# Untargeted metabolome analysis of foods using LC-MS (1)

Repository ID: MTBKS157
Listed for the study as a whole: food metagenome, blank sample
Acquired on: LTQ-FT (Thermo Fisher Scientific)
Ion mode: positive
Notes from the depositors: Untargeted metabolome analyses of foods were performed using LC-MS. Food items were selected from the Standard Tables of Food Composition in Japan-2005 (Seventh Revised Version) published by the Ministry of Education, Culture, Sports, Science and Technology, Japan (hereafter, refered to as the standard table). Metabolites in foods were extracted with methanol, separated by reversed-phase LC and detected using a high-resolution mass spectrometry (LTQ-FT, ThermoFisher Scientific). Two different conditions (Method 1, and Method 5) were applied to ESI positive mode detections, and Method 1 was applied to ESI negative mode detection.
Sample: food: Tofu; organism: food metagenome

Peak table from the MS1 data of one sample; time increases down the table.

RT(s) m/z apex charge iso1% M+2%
583 425.953 3.4e5 - - -
586 709.905 2.5e5 - - -
586 630.434 2.0e5 2 106 -
590 710.905 3.2e5 - - -
590 540.935 2.0e5 - - -
590 613.857 1.8e5 - - -
590 562.949 1.7e5 - - -
593 423.954 5.2e5 - - -
593 537.934 3.6e5 - - -
593 538.935 3.5e5 - - -
597 265.015 2.6e6 1 27 26
597 192.062 7.1e5 - - -
597 241.999 4.1e5 1 24 29
597 711.904 3.3e5 1 64 49
597 151.035 2.9e5 - - -
597 964.826 1.7e5 - - -
602 539.934 4.0e5 - - -
602 424.955 3.8e5 - - -
602 197.040 3.3e5 - - -
629 680.222 2.2e5 - - -
657 867.238 6.6e5 1 37 -
657 851.265 5.8e5 - - -
657 258.899 2.8e5 - - -
657 562.797 2.4e5 - - -
657 646.758 2.3e5 - - -
657 326.887 2.1e5 - - -
657 410.848 2.0e5 - - -
657 630.784 1.9e5 - - -
657 478.836 1.9e5 - - -
657 546.823 1.7e5 - - -
661 274.873 3.1e5 - - -
661 342.860 2.8e5 - - -
661 714.748 2.7e5 - - -
661 494.809 2.5e5 - - -
661 662.731 2.5e5 - - -
661 730.720 2.4e5 - - -
661 543.132 2.4e5 - - -
661 798.708 2.3e5 - - -
661 426.822 2.3e5 - - -
661 578.771 2.2e5 - - -
661 510.783 2.1e5 - - -
661 594.744 1.8e5 - - -
661 358.834 1.8e5 - - -
668 925.122 8.6e5 1 36 27
668 841.161 8.5e5 - - -
668 1009.083 8.4e5 1 36 -
668 1093.043 5.5e5 - - -
668 757.199 5.3e5 - - -
671 689.211 3.7e6 - - -
671 773.172 2.3e6 1 28 16
671 857.135 1.8e6 1 31 23
671 941.095 1.6e6 1 38 31
671 1025.056 9.3e5 - - -
671 1027.054 3.5e5 - - -
671 1110.021 2.2e5 - - -
675 789.146 3.8e6 1 29 22
675 873.108 2.2e6 1 33 30
675 957.069 1.3e6 - - -
675 1041.029 7.1e5 - - -
675 959.067 4.7e5 - - -
680 705.184 2.3e7 1 28 15
680 1371.410 1.6e6 1 60 31
680 690.214 9.9e5 1 32 6
680 557.147 9.7e5 1 21 -
680 1355.437 5.7e5 1 55 -
680 381.079 4.5e5 - - -
680 1038.302 2.8e5 - - -
682 799.283 2.5e6 - - -
682 455.116 1.4e6 1 17 -
682 779.117 1.1e6 1 27 54
682 772.271 5.5e5 - - -
682 742.260 5.5e5 - - -
682 763.142 3.8e5 - - -
682 684.255 2.9e5 - - -
682 439.142 2.0e5 - - -
682 1447.346 1.8e5 - - -
685 1009.345 6.2e5 1 37 -
685 991.335 3.1e5 - - -
687 505.176 1.3e6 1 19 -
687 487.166 1.0e6 1 20 -
687 1209.354 9.4e5 1 46 27
687 800.272 7.8e5 - - -
687 637.229 5.6e5 - - -
687 1193.383 2.8e5 1 42 -
687 417.160 2.3e5 - - -
687 617.064 1.9e5 - - -
687 811.272 1.7e5 - - -
689 543.132 3.6e6 1 20 11
689 756.277 9.6e5 1 31 9
689 527.158 6.9e5 1 20 5
689 847.293 5.6e5 1 32 10
689 770.292 4.9e5 1 31 -
689 829.283 3.2e5 1 31 -
689 1260.454 2.0e5 1 53 -
691 594.224 2.5e6 1 24 6
691 608.240 2.0e6 1 24 -
691 1047.302 1.4e6 1 43 21
691 1098.394 6.2e5 1 45 -
691 638.211 5.8e5 1 24 -
691 1031.329 3.7e5 1 39 13
691 522.203 2.4e5 1 19 -
691 1142.389 1.9e5 - - -
694 685.239 2.5e6 1 27 8
694 667.229 9.5e5 1 28 7
694 446.187 4.6e5 1 17 -
694 649.219 4.0e5 1 31 -
694 624.235 3.8e5 1 25 -
694 460.203 3.2e5 1 20 -
694 1112.409 3.1e5 1 44 -
694 861.308 1.8e5 1 30 -
697 681.245 5.5e5 - - -
697 682.243 5.5e5 1 28 -
697 1156.404 4.7e5 1 49 -
699 652.229 3.3e6 1 27 8
699 699.255 2.5e6 1 28 9
699 814.283 5.3e5 1 37 12
701 713.271 2.3e6 1 30 9
701 504.192 1.7e6 - - -
701 395.095 3.2e5 1 14 7
701 519.193 2.9e5 1 36 9
701 751.227 2.1e5 - - -
703 737.210 3.4e5 1 28 12
708 490.176 1.3e6 1 21 5
708 432.171 2.1e5 1 16 -
708 832.291 2.0e5 - - -
711 783.215 2.7e5 1 28 -
715 505.173 4.3e5 1 20 -
718 325.112 4.8e6 1 14 3
718 381.079 2.0e6 1 13 7
718 649.218 1.0e6 1 29 7
718 487.165 8.9e5 1 22 6
718 343.123 6.0e5 1 13 -
718 365.105 4.1e5 1 13 -
718 471.182 2.8e5 - - -
718 525.121 2.5e5 1 22 -
718 289.091 2.3e5 1 13 -
718 363.068 2.0e5 - - -
718 867.231 1.9e5 - - -
718 811.271 1.7e5 1 36 -
721 360.149 5.6e5 1 16 -
728 723.194 9.0e5 1 26 13
728 707.223 4.9e5 1 28 8
728 702.265 2.2e5 1 23 -
728 1065.313 2.2e5 1 42 25
732 519.178 2.6e5 1 20 -
736 606.186 2.6e5 1 25 8
736 458.186 1.8e5 - - -
739 1032.301 2.5e5 1 41 -
739 768.238 1.7e5 1 32 -
742 264.071 2.4e6 1 10 2
742 348.070 9.0e5 1 10 -
742 644.142 4.7e5 1 24 14
742 565.090 3.8e5 1 20 10
742 246.060 3.5e5 1 11 -
742 517.223 2.7e5 1 30 -
742 628.168 2.2e5 1 25 -
742 690.183 2.1e5 1 23 -
742 527.132 1.9e5 1 21 -
745 302.027 3.9e5 1 9 7
745 549.117 1.9e5 1 21 -
771 516.192 9.4e5 1 21 6
771 840.296 3.1e5 1 34 11
778 332.133 2.7e5 1 17 -
788 349.135 3.6e5 1 13 -
795 460.202 2.9e5 1 19 -
795 588.061 2.8e5 - - -
798 589.068 1.8e5 1 23 -
806 322.106 7.2e6 1 11 -
806 437.972 1.4e6 - - -
806 268.104 1.1e6 - - -
806 438.979 7.8e5 1 20 4
806 321.098 7.4e5 - - -
806 304.150 3.5e5 - - -
806 346.054 2.2e5 - - -
810 230.990 3.7e5 - - -
810 599.056 3.2e5 1 30 -
823 485.139 2.5e5 1 23 -
841 474.217 1.8e5 1 21 -
856 705.183 1.9e5 1 28 11
869 474.217 1.7e5 1 19 4
1126 437.971 6.9e5 - - -
1126 193.034 6.8e5 - - -
1126 631.006 4.6e5 - - -
1126 438.979 4.3e5 1 17 -
1126 234.060 2.9e5 - - -
1126 210.060 2.2e5 - - -
1129 322.106 4.9e6 - - -
1129 304.149 2.6e5 - - -
1133 268.103 1.6e6 1 11 -
1133 323.182 2.4e5 1 14 -
1138 321.098 4.4e5 - - -
1363 311.123 9.8e5 1 16 2
1456 485.139 3.4e5 1 24 5
1581 454.170 2.4e5 1 23 5
1589 166.086 2.2e5 1 11 -
1654 311.123 5.0e6 1 15 2
1654 621.238 7.6e5 1 34 8
1832 795.572 1.9e5 - - -
1832 795.773 1.8e5 - - -
1924 298.096 1.8e5 1 11 -
1944 609.265 1.8e5 1 33 -
1987 609.264 5.6e5 1 33 8
1994 205.097 3.4e6 1 13 1
1994 649.295 2.4e6 1 37 10
1994 409.186 1.3e6 1 23 3
1999 561.171 1.9e5 1 27 -
2008 601.260 2.3e5 1 32 6
2014 579.172 2.0e5 - - -
2028 462.233 5.3e5 1 23 4
2028 265.143 4.2e5 1 17 -
2028 427.196 2.4e5 1 26 -
2028 445.206 2.0e5 1 23 -
2028 889.407 1.9e5 1 45 -
2058 435.128 3.0e5 1 23 -
2062 565.176 2.1e6 1 26 6
2062 433.134 2.0e5 1 20 -
2069 792.380 5.1e5 1 5 -
2069 660.484 4.4e5 - - -
2069 792.179 4.0e5 - - -
2069 660.317 3.9e5 3 83 -
2069 792.581 3.8e5 - - -
2069 792.780 2.5e5 - - -
2069 660.819 2.1e5 - - -
2069 791.979 2.0e5 1 78 -
2069 660.150 1.7e5 1 39 -
2074 727.255 2.2e5 1 37 -
2078 589.250 3.4e5 1 38 8
2082 744.342 2.0e5 - - -
2089 565.176 2.4e6 1 27 7
2089 859.297 1.4e6 1 40 12
2095 435.128 5.1e5 1 21 -
2099 729.249 2.1e5 1 40 10
2104 661.280 2.0e5 1 32 -
2110 599.197 3.6e5 1 31 -
2113 295.128 2.0e7 1 15 2
2113 589.249 4.9e6 1 33 7
2113 883.369 3.2e5 1 45 -
2113 652.973 2.3e5 - - -
2113 653.173 1.8e5 - - -
2113 816.214 1.8e5 - - -
2113 685.318 1.7e5 1 28 -
2119 741.232 2.7e5 1 32 -
2122 727.254 1.7e6 1 36 10
2138 739.356 1.7e5 - - -
2148 443.752 2.7e5 2 50 -
2148 444.002 2.6e5 - - -
2152 433.134 2.3e6 1 20 4
2157 425.992 3.7e5 2 46 -
2157 426.243 3.7e5 - - -
2157 567.654 2.4e5 3 94 -
2161 683.372 3.5e5 1 35 -
2177 709.111 1.7e5 - - -
2182 595.165 1.7e5 1 29 -
2222 472.513 2.2e5 - - -
2222 472.262 2.1e5 2 65 -
2227 454.753 3.3e5 - - -
2227 454.503 3.0e5 2 58 -
2227 605.668 2.5e5 3 105 -
2255 501.024 2.6e5 - - -
2255 500.773 2.2e5 2 58 -
2259 406.207 8.5e5 1 21 3
2259 227.128 4.2e5 1 12 -
2259 794.380 2.4e5 1 42 -
2259 667.361 1.7e5 3 117 -
2263 483.265 3.4e5 - - -
2263 643.682 3.2e5 3 106 -
2263 483.014 3.2e5 2 65 -
2268 645.345 1.7e5 1 29 -
2277 538.286 4.7e5 1 27 -
2280 854.392 2.1e5 1 44 14
2284 334.140 7.5e5 1 17 -
2308 519.243 9.3e5 1 26 6
2308 536.271 1.6e5 1 28 -
2311 387.201 7.2e5 1 21 3
2329 451.124 6.2e5 1 23 5
2329 289.070 2.1e5 1 16 -
2334 589.249 4.3e5 1 29 6
2334 571.239 2.1e5 1 29 7
2350 406.206 2.7e5 1 20 -
2359 584.255 5.7e5 1 28 7
2359 405.175 4.7e5 - - -
2359 387.165 4.4e5 1 19 -
2382 763.739 4.5e5 - - -
2382 916.288 2.3e5 - - -
2382 775.580 1.9e5 - - -
2382 654.778 1.7e5 - - -
2387 763.573 3.2e5 3 105 -
2387 764.074 2.5e5 - - -
2387 916.086 1.7e5 1 19 -
2387 681.166 1.7e5 1 35 -
2392 586.981 1.0e6 3 90 -
2397 844.449 1.7e5 2 97 -
2401 563.302 1.8e6 3 96 -
2406 549.160 3.1e5 1 27 7
2415 433.113 4.2e5 1 23 5
2428 579.171 2.8e5 1 30 8
2432 681.277 8.8e5 1 39 10
2443 624.286 4.9e5 1 31 8
2452 741.223 3.2e5 1 37 9
2459 839.282 3.4e5 3 84 -
2459 839.115 2.5e5 3 151 -
2473 624.995 3.9e5 3 98 -
2480 601.317 7.4e5 3 89 -
2480 901.472 3.2e5 2 94 -
2480 719.679 2.2e5 - - -
2480 473.202 2.1e5 1 23 -
2480 719.823 1.9e5 - - -
2480 839.788 1.7e5 - - -
2488 417.118 1.2e7 1 25 4
2488 833.228 5.3e6 1 47 14
2488 255.065 1.7e5 1 15 -
2491 1013.256 1.8e5 1 59 27
2491 493.192 1.8e5 1 22 -
2494 663.010 2.9e5 3 101 -
2498 611.161 1.1e6 1 32 8
2498 858.289 4.0e5 3 78 -
2498 858.122 3.2e5 3 137 -
2498 1029.946 2.7e5 - - -
2498 1029.752 2.6e5 - - -
2498 1030.144 2.1e5 - - -
2498 735.963 1.9e5 - - -
2498 1029.558 1.7e5 - - -
2498 735.819 1.7e5 - - -
2503 639.331 8.8e5 3 108 -
2503 958.494 1.8e5 2 102 -
2522 447.128 4.5e6 1 25 5
2522 893.250 6.2e5 1 49 13
2525 597.145 5.7e5 1 28 7
2530 681.277 2.7e5 1 40 21
2544 461.145 3.8e5 1 23 4
2548 567.135 6.2e5 1 29 -
2548 846.788 2.9e5 - - -
2548 1001.539 2.2e5 1 31 -
2548 846.621 2.2e5 3 120 -
2548 847.123 2.1e5 - - -
2548 725.962 1.8e5 - - -
2548 726.104 1.7e5 - - -
2553 834.948 7.5e5 - - -
2553 834.781 5.3e5 3 146 -
2553 835.282 5.3e5 - - -
2553 715.814 4.0e5 - - -
2553 715.957 3.3e5 - - -
2553 1001.738 3.2e5 - - -
2553 1001.938 2.7e5 - - -
2553 715.670 2.5e5 - - -
2553 716.100 2.5e5 - - -
2553 1002.137 2.0e5 - - -
2553 834.614 1.9e5 - - -
2553 835.618 1.7e5 - - -
2567 786.346 7.7e5 1 47 11
2567 431.191 2.6e5 1 21 -
2567 537.124 2.1e5 - - -
2583 595.166 4.3e5 1 27 -
2588 469.182 3.5e5 1 22 -
2588 435.129 1.8e5 1 26 -
2593 776.696 1.6e5 - - -
2598 565.156 3.5e5 1 30 -
2598 905.986 2.4e5 2 59 -
2598 906.321 1.7e5 - - -
2612 597.145 2.9e5 1 27 12
2612 776.141 2.6e5 - - -
2612 775.741 2.5e5 - - -
2612 776.342 1.7e5 - - -
2616 519.114 8.4e5 1 28 6
2616 775.941 2.3e5 - - -
2620 729.332 3.2e5 2 76 -
2624 417.118 3.4e5 1 21 -
2624 882.471 2.1e5 - - -
2631 866.612 2.7e5 - - -
2631 866.471 2.7e5 - - -
2631 435.129 2.4e5 1 24 -
2631 866.331 2.2e5 - - -
2631 866.750 1.8e5 - - -
2631 866.191 1.7e5 - - -
2637 665.172 2.8e5 1 36 -
2637 866.608 2.2e5 - - -
2642 565.156 8.3e5 1 27 -
2642 567.133 3.0e5 1 30 7
2642 779.141 2.4e5 1 9 -
2642 779.340 1.9e5 - - -
2642 778.940 1.7e5 1 23 -
2663 882.760 1.7e5 - - -
2667 940.727 1.7e5 - - -
2672 595.167 2.4e5 1 31 -
2672 503.248 1.7e5 1 28 -
2677 671.292 3.9e5 1 39 -
2682 667.298 5.9e5 1 41 -
2682 776.341 4.1e5 - - -
2682 969.675 2.6e5 2 66 -
2682 775.540 2.4e5 - - -
2682 969.425 2.2e5 2 117 -
2687 775.941 6.2e5 1 10 -
2687 776.141 5.8e5 - - -
2687 775.740 5.0e5 1 30 -
2687 681.167 2.8e5 1 35 -
2687 776.541 2.3e5 - - -
2702 536.264 2.3e5 1 25 -
2706 665.282 9.4e5 1 41 -
2717 1059.152 2.0e5 1 56 24
2719 503.118 2.2e7 1 26 6
